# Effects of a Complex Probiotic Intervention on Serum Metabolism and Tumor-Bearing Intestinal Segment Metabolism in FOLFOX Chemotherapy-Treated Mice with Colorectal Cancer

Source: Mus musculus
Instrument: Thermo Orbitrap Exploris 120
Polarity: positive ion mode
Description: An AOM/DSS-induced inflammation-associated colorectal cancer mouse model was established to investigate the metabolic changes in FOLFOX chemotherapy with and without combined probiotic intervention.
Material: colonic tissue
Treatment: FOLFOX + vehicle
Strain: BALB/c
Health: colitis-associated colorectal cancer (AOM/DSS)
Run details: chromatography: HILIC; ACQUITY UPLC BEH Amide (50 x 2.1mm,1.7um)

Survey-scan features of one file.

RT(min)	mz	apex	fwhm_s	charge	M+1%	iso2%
1.97	520.317	1.5e6	3	-	-	-
1.97	919.614	9.2e5	3	-	-	-
1.97	490.291	8.6e5	3	-	-	-
1.97	210.110	8.4e5	5	-	-	-
1.97	124.039	8.1e5	3	-	-	-
1.97	313.274	7.2e5	3	-	-	-
1.97	744.355	6.1e5	3	-	-	-
1.97	734.409	5.3e5	3	-	-	-
1.97	490.327	4.8e5	3	-	-	-
1.97	479.229	4.2e5	5	-	-	-
1.97	737.581	2.5e5	3	-	-	-
1.97	381.150	2.1e5	5	-	-	-
1.97	183.061	1.7e5	7	-	-	-
1.97	583.255	1.7e5	4	-	-	-
1.98	310.201	1.6e6	3	1	20	-
1.98	488.311	1.4e6	3	1	19	-
1.98	248.168	1.1e6	3	-	-	-
1.98	584.371	1.1e6	3	-	-	-
1.98	128.082	9.1e5	24	-	-	-
1.98	128.143	9.0e5	17	-	-	-
1.98	504.285	7.7e5	3	1	27	-
1.98	514.231	5.0e5	3	-	-	-
1.98	231.141	4.7e5	3	-	-	-
1.98	498.256	3.7e5	3	-	-	-
1.98	402.205	2.8e5	5	-	-	-
1.98	233.186	2.5e5	3	-	-	-
1.98	538.281	2.4e5	6	-	-	-
1.98	549.320	2.3e5	4	-	-	-
1.99	288.217	2.2e6	3	1	18	-
1.99	358.258	7.6e5	4	-	-	-
1.99	402.321	7.3e5	3	-	-	-
1.99	162.066	3.7e5	21	-	-	-
1.99	242.175	3.2e5	3	-	-	-
1.99	187.071	2.2e5	15	-	-	-
2.00	83.060	2.4e6	13	-	-	-
2.00	171.149	8.5e5	76	-	-	-
2.00	171.055	5.5e5	11	-	-	-
2.00	486.295	2.8e5	3	-	-	-
2.00	122.071	1.7e5	21	-	-	-
2.02	127.098	1.7e6	7	-	-	-
2.02	198.062	1.7e6	3	-	-	-
2.02	462.296	1.5e6	3	-	-	-
2.02	478.269	8.0e5	3	-	-	-
2.02	110.071	7.0e5	24	-	-	-
2.02	169.061	4.8e5	18	-	-	-
2.02	426.261	4.3e5	3	-	-	-
2.02	410.290	3.3e5	3	-	-	-
2.02	376.047	3.2e5	6	-	-	-
2.02	158.012	3.1e5	8	-	-	-
2.02	100.039	2.9e5	20	-	-	-
2.02	287.171	2.5e5	14	-	-	-
2.02	484.277	2.1e5	3	-	-	-
2.02	175.050	2.0e5	15	-	-	-
2.03	140.002	2.0e6	7	1	5	-
2.03	181.028	1.9e6	7	-	-	-
2.03	177.066	8.0e5	22	-	-	-
2.03	392.022	3.7e5	5	-	-	-
2.03	184.144	3.5e5	16	-	-	-
2.03	125.071	3.3e5	23	-	-	-
2.03	179.118	2.2e5	34	-	-	-
2.03	104.992	2.2e5	5	-	-	-
2.04	124.024	6.0e5	7	-	-	-
2.04	70.029	5.5e5	20	-	-	-
2.04	172.083	3.7e5	5	-	-	-
2.04	199.001	3.4e5	7	-	-	-
2.04	332.218	2.9e5	7	-	-	-
2.04	175.001	1.7e5	5	-	-	-
2.05	107.049	7.5e5	20	-	-	-
2.05	374.290	3.9e5	3	-	-	-
2.05	258.108	2.5e5	4	-	-	-
2.05	235.066	1.9e5	4	-	-	-
2.07	540.366	2.1e6	3	1	29	-
2.07	609.363	1.8e6	3	1	34	-
2.07	280.069	1.7e6	11	1	11	6
2.07	264.095	1.3e6	9	1	9	-
2.07	273.048	1.2e6	5	1	8	-
2.07	166.086	1.1e6	4	-	-	-
2.07	257.074	8.4e5	5	-	-	-
2.07	286.201	7.2e5	5	-	-	-
2.07	626.390	5.7e5	3	-	-	-
2.07	515.261	5.4e5	3	-	-	-
2.07	510.306	5.1e5	4	-	-	-
2.07	647.319	4.7e5	3	-	-	-
2.07	631.345	4.5e5	3	-	-	-
2.07	531.235	3.5e5	5	-	-	-
2.07	382.258	3.3e5	3	-	-	-
2.07	100.112	2.1e5	22	-	-	-
2.07	385.343	1.9e5	3	-	-	-
2.08	344.243	2.5e6	3	1	20	-
2.08	699.357	1.5e6	4	1	36	-
2.08	242.113	1.0e6	7	1	10	-
2.08	715.331	7.5e5	4	1	37	-
2.08	288.192	6.2e5	3	-	-	-
2.08	88.087	4.2e5	7	-	-	-
2.08	383.327	4.2e5	3	-	-	-
2.08	561.328	3.7e5	3	-	-	-
2.08	592.385	3.5e5	3	-	-	-
2.08	510.355	3.1e5	3	-	-	-
2.08	521.335	2.4e5	3	-	-	-
2.08	519.343	2.1e5	5	-	-	-
2.08	489.236	2.0e5	5	-	-	-
2.08	275.277	1.9e5	6	-	-	-
2.08	123.055	1.9e5	22	-	-	-
2.08	103.050	1.7e5	5	-	-	-
2.09	92.735	2.5e6	3	-	-	-
2.09	758.569	2.0e6	4	1	50	-
2.09	274.201	1.8e6	3	1	15	-
2.09	677.375	1.6e6	4	1	37	10
2.09	760.584	1.6e6	4	1	41	17
2.09	393.225	1.5e6	5	1	22	-
2.09	454.352	1.4e6	5	1	35	-
2.09	782.569	1.4e6	4	1	50	-
2.09	786.600	1.4e6	4	1	48	-
2.09	92.846	1.3e6	3	-	-	-
2.09	810.600	1.2e6	4	1	58	19
2.09	349.096	1.1e6	3	1	16	-
2.09	784.584	8.8e5	4	1	51	-
2.09	335.221	8.6e5	4	1	21	-
2.09	447.250	7.7e5	4	1	32	-
2.09	99.092	7.4e5	13	-	-	-
2.09	409.199	6.3e5	4	1	22	-
2.09	316.309	6.0e5	3	2	55	-
2.09	281.149	5.9e5	6	-	-	-
2.09	801.512	5.8e5	3	1	48	-
2.09	317.211	5.2e5	4	-	-	-
2.09	467.348	4.8e5	5	-	-	-
2.09	862.641	4.8e5	3	1	61	-
2.09	530.369	4.6e5	4	-	-	-
2.09	924.541	4.5e5	3	-	-	-
2.09	860.606	4.4e5	3	-	-	-
2.09	808.585	4.4e5	4	1	43	-
2.09	129.102	4.4e5	14	-	-	-
2.09	90.843	4.4e5	3	-	-	-
2.09	341.243	3.9e5	4	-	-	-
2.09	806.569	3.7e5	4	1	53	-
2.09	391.284	3.7e5	4	-	-	-
2.09	532.363	3.7e5	5	1	35	-
2.09	735.573	3.5e5	4	-	-	-
2.09	672.380	3.3e5	4	1	55	-
2.09	796.556	3.2e5	3	-	-	-
2.09	93.285	3.1e5	3	-	-	-
2.09	146.092	3.1e5	8	-	-	-
2.09	92.958	3.1e5	3	-	-	-
2.09	486.343	3.1e5	3	-	-	-
2.09	665.362	3.0e5	3	-	-	-
2.09	913.496	3.0e5	3	-	-	-
2.09	689.438	3.0e5	3	-	-	-
2.09	431.277	3.0e5	5	1	35	-
2.09	497.359	2.8e5	3	-	-	-
2.09	897.524	2.7e5	3	-	-	-
2.09	95.060	2.7e5	3	-	-	-
2.09	540.390	2.7e5	3	-	-	-
2.09	667.428	2.6e5	3	-	-	-
2.09	505.210	2.5e5	5	-	-	-
2.09	486.378	2.2e5	3	-	-	-
2.09	566.331	2.1e5	3	-	-	-
2.09	635.390	2.0e5	3	-	-	-
2.09	470.328	2.0e5	3	-	-	-
2.09	342.238	2.0e5	7	-	-	-
2.09	586.358	2.0e5	3	-	-	-
2.09	299.200	1.9e5	3	-	-	-
2.09	681.336	1.9e5	3	-	-	-
2.09	694.422	1.9e5	6	2	58	-
2.09	284.186	1.8e5	3	-	-	-
2.09	507.262	1.7e5	5	-	-	-
2.09	688.357	1.7e5	3	-	-	-
2.11	293.059	2.5e6	5	1	13	-
2.11	521.359	1.8e6	5	-	-	-
2.11	675.421	1.2e6	3	-	-	-
2.11	267.134	1.1e6	3	-	-	-
2.11	532.228	1.1e6	5	1	31	10
2.11	516.254	8.5e5	5	1	27	-
2.11	152.057	8.2e5	5	-	-	-
2.11	331.015	6.4e5	4	-	-	-
2.11	940.515	4.8e5	3	1	48	-
2.11	315.041	4.4e5	4	-	-	-
2.11	298.114	3.9e5	4	-	-	-
2.11	548.202	3.8e5	5	1	35	-
2.11	536.369	3.2e5	5	-	-	-
2.11	472.291	3.0e5	5	1	46	-
2.11	675.383	2.6e5	4	-	-	-
2.11	538.353	2.4e5	4	-	-	-
2.11	166.072	2.4e5	4	-	-	-
2.11	538.385	2.3e5	3	-	-	-
2.11	162.055	2.2e5	13	-	-	-
2.11	295.074	2.2e5	10	-	-	-
2.11	510.379	1.8e5	4	-	-	-
2.11	946.673	1.7e5	3	-	-	-
2.11	544.350	1.7e5	3	-	-	-
2.11	272.128	1.6e5	5	-	-	-
2.12	316.042	3.0e5	7	-	-	-
2.12	261.126	3.0e5	3	-	-	-
2.12	126.102	3.0e5	33	-	-	-
2.12	232.154	1.6e5	4	-	-	-
2.13	113.071	1.4e6	23	-	-	-
2.13	112.050	1.0e6	12	-	-	-
2.13	460.363	2.9e5	2	-	-	-
2.13	103.061	2.5e5	23	-	-	-
2.13	306.091	2.5e5	5	-	-	-
2.13	268.104	2.3e5	15	-	-	-
2.13	329.182	2.1e5	10	-	-	-
2.13	375.112	1.8e5	4	-	-	-
2.13	306.060	1.6e5	3	-	-	-
2.14	127.098	2.5e6	3	1	5	-
2.14	136.062	1.9e6	10	-	-	-
2.14	131.081	6.2e5	20	-	-	-
2.14	135.092	1.7e5	11	-	-	-
2.15	163.050	1.1e6	32	-	-	-
2.15	97.040	6.9e5	20	-	-	-
2.15	123.941	4.2e5	14	-	-	-
2.15	81.045	3.4e5	22	-	-	-
2.15	88.050	3.3e5	23	-	-	-
2.15	118.122	3.0e5	5	-	-	-
2.15	346.259	2.6e5	3	-	-	-
2.15	290.171	2.3e5	10	-	-	-
2.15	302.196	2.2e5	3	-	-	-
2.15	275.103	1.7e5	4	-	-	-
2.16	152.070	7.8e5	5	-	-	-
2.16	233.149	7.1e5	3	-	-	-
2.16	148.039	4.0e5	26	-	-	-
2.16	139.915	3.3e5	21	-	-	-
2.16	316.212	2.2e5	3	-	-	-
2.17	102.066	2.0e6	5	-	-	-
2.17	330.227	8.8e5	3	-	-	-
2.17	87.055	3.6e5	22	-	-	-
2.17	272.186	2.9e5	5	-	-	-
2.17	125.082	2.0e5	14	-	-	-
2.17	237.123	1.9e5	4	-	-	-
2.18	223.108	1.9e6	4	1	13	-
2.18	150.077	1.6e6	2	1	8	-
2.18	253.118	9.8e5	4	1	15	-
2.18	129.066	6.5e5	23	-	-	-
2.18	367.026	4.7e5	4	-	-	-
2.18	274.144	3.0e5	3	-	-	-
2.18	163.072	2.7e5	22	-	-	-
2.18	326.083	2.1e5	3	-	-	-
2.20	83.060	2.4e6	11	-	-	-
2.20	355.136	1.3e6	5	1	13	-
2.20	202.097	8.6e5	3	-	-	-
2.20	185.071	7.0e5	3	-	-	-
2.20	509.160	5.9e5	3	-	-	-
2.20	220.136	5.5e5	3	-	-	-
2.20	512.174	5.5e5	5	1	27	-
2.20	277.154	5.2e5	4	-	-	-
2.20	357.152	5.0e5	4	-	-	-
2.20	351.052	4.0e5	4	-	-	-
2.20	101.107	3.3e5	24	-	-	-
2.20	144.065	3.2e5	6	-	-	-
2.20	348.066	1.7e5	4	-	-	-
2.20	456.332	1.6e5	5	-	-	-
2.21	402.285	1.4e6	3	1	24	-
2.21	400.269	7.2e5	3	1	20	-
2.21	141.138	5.9e5	28	-	-	-
2.22	263.139	1.1e6	6	1	16	-
2.22	180.102	1.1e6	3	-	-	-
2.22	161.071	1.0e6	21	1	7	-
2.22	295.115	2.3e5	16	-	-	-
2.22	207.076	2.3e5	25	-	-	-
2.22	173.139	2.3e5	8	-	-	-
2.22	198.112	1.9e5	3	-	-	-
2.22	164.082	1.8e5	31	-	-	-
2.23	88.087	2.1e6	3	-	-	-
2.23	122.081	8.3e5	35	-	-	-
2.23	144.138	7.6e5	31	-	-	-
2.23	205.982	3.8e5	8	-	-	-
2.23	328.212	3.7e5	4	-	-	-
2.23	190.008	3.2e5	9	-	-	-
2.23	498.356	3.1e5	3	-	-	-
2.23	149.071	2.8e5	31	-	-	-
2.24	113.046	4.4e5	29	-	-	-
2.24	292.949	3.6e5	4	-	-	-
2.24	254.993	3.1e5	3	-	-	-
2.24	250.038	2.9e5	4	-	-	-
2.24	276.975	2.7e5	3	-	-	-
2.24	155.118	2.7e5	31	-	-	-
2.24	111.091	2.5e5	23	-	-	-
2.24	165.025	1.9e5	3	-	-	-
2.25	207.113	5.1e5	3	-	-	-
2.25	128.107	4.1e5	4	-	-	-
2.25	258.170	4.1e5	8	-	-	-
2.25	87.092	3.6e5	10	-	-	-
2.25	178.071	1.9e5	30	-	-	-
2.25	140.093	1.7e5	3	-	-	-
2.25	332.181	1.7e5	6	-	-	-
2.27	129.102	1.0e6	4	1	7	-
2.27	165.066	7.8e5	32	-	-	-
2.27	107.967	6.2e5	14	-	-	-
2.27	174.066	2.4e5	14	-	-	-
2.27	174.112	1.7e5	4	-	-	-
2.28	140.118	8.8e5	14	1	7	-
2.28	186.076	5.3e5	6	-	-	-
2.28	141.113	4.8e5	19	-	-	-
2.28	478.197	2.6e5	12	-	-	-
2.28	123.091	2.4e5	6	-	-	-
2.28	251.106	2.0e5	5	-	-	-
2.28	141.102	1.7e5	36	-	-	-
2.29	140.002	2.7e6	5	-	-	-
2.29	258.108	2.7e6	4	1	9	-
2.29	204.086	1.7e6	6	1	8	-
2.29	222.097	9.1e5	7	1	8	-
2.29	126.066	7.9e5	5	-	-	-
2.29	318.227	6.2e5	4	-	-	-
2.29	162.058	4.3e5	4	-	-	-
2.29	170.129	4.1e5	4	-	-	-
2.29	118.122	2.8e5	4	-	-	-
2.29	449.206	2.1e5	3	-	-	-
2.30	70.065	1.3e6	23	-	-	-
2.30	177.102	1.1e6	3	-	-	-
2.30	112.087	8.1e5	4	-	-	-
2.30	187.048	3.2e5	22	-	-	-
2.30	280.102	2.4e5	9	-	-	-
2.30	115.086	2.4e5	23	-	-	-
2.31	339.373	7.5e5	5	1	23	-
2.31	139.098	4.2e5	7	-	-	-
2.31	146.117	3.1e5	4	-	-	-
2.31	176.029	2.5e5	3	-	-	-
2.31	245.100	2.2e5	3	-	-	-
2.31	156.113	1.8e5	34	-	-	-
2.32	176.082	1.1e6	8	1	10	-
2.32	570.283	7.8e5	3	1	29	-
2.32	332.243	5.4e5	3	-	-	-
2.32	304.087	4.1e5	7	1	17	-
2.32	320.065	3.1e5	5	-	-	-
2.32	211.039	2.9e5	3	-	-	-
2.32	345.031	2.0e5	6	-	-	-
2.33	546.282	9.6e5	3	1	28	-
2.33	229.154	8.9e5	7	1	11	-
2.33	233.150	7.6e5	4	-	-	-
2.33	323.040	2.6e5	8	-	-	-
2.33	307.061	2.3e5	8	-	-	-
2.33	178.053	2.2e5	6	-	-	-
2.33	465.170	2.1e5	3	-	-	-
2.33	329.056	2.1e5	7	-	-	-
2.33	810.600	1.9e5	5	1	46	-
2.33	206.027	1.7e5	11	-	-	-
2.33	364.027	1.7e5	8	-	-	-
2.35	621.303	2.5e6	3	1	29	-
2.35	638.330	2.4e6	3	1	32	-
2.35	643.286	1.6e6	3	1	26	9
2.35	159.055	1.6e6	6	1	10	-
2.35	361.274	1.5e6	3	1	23	-
2.35	524.298	1.4e6	3	1	24	-
2.35	268.152	1.2e6	4	1	10	-
2.35	603.293	1.1e6	3	-	-	-
2.35	659.259	8.3e5	3	-	-	-
2.35	187.096	6.5e5	5	-	-	-
2.35	284.126	4.9e5	3	-	-	-
2.35	85.028	4.7e5	5	-	-	-
2.35	203.085	4.2e5	3	-	-	-
2.35	85.030	3.1e5	4	-	-	-
2.35	681.241	2.4e5	3	-	-	-
2.35	288.097	2.3e5	3	-	-	-
2.35	184.073	1.9e5	14	-	-	-
2.36	238.093	2.5e6	4	1	9	-
2.36	260.075	1.2e6	4	-	-	-
2.36	326.146	9.4e5	3	1	12	-
2.36	276.049	7.5e5	4	-	-	-
2.36	374.254	5.1e5	3	-	-	-
2.36	580.361	4.1e5	3	-	-	-
2.36	204.123	3.0e5	5	-	-	-
2.36	217.166	3.0e5	4	-	-	-
2.36	206.102	3.0e5	3	-	-	-
2.37	318.227	1.3e6	3	-	-	-
2.37	267.095	1.3e6	14	-	-	-
2.37	298.097	8.3e5	23	-	-	-
2.37	224.113	7.0e5	5	-	-	-
2.37	495.297	6.0e5	3	1	28	-
2.37	522.283	5.1e5	3	-	-	-
2.37	151.086	4.6e5	13	-	-	-
2.37	574.313	3.1e5	3	-	-	-
2.37	295.074	2.8e5	14	-	-	-
2.37	263.175	2.8e5	10	-	-	-
2.37	599.319	1.9e5	3	-	-	-
2.37	276.108	1.8e5	5	-	-	-
2.37	479.277	1.7e5	3	-	-	-
2.38	351.185	6.1e5	3	-	-	-
2.38	552.330	3.0e5	3	-	-	-
2.38	160.097	2.4e5	4	-	-	-
2.38	230.120	1.9e5	3	-	-	-
2.38	172.063	1.7e5	5	-	-	-
2.39	597.303	5.0e5	3	-	-	-
2.39	666.434	3.5e5	3	-	-	-
2.39	337.274	3.3e5	3	-	-	-
2.39	175.086	3.2e5	6	-	-	-
2.39	268.105	3.1e5	4	-	-	-
2.39	619.286	3.0e5	3	-	-	-
2.39	614.330	2.9e5	3	-	-	-
2.39	192.113	2.3e5	5	-	-	-
2.39	139.061	2.3e5	25	-	-	-
2.39	288.254	1.9e5	4	-	-	-
2.40	84.081	2.3e6	20	1	5	-
2.40	548.296	2.3e6	3	1	28	-
2.40	83.060	2.1e6	9	-	-	-
2.40	564.270	1.2e6	3	1	31	-
2.40	97.076	6.6e5	35	-	-	-
2.40	112.087	5.2e5	9	-	-	-
2.40	586.252	4.5e5	3	-	-	-
2.40	170.129	2.9e5	12	-	-	-
2.40	74.060	2.6e5	31	-	-	-
2.40	85.065	2.2e5	22	-	-	-
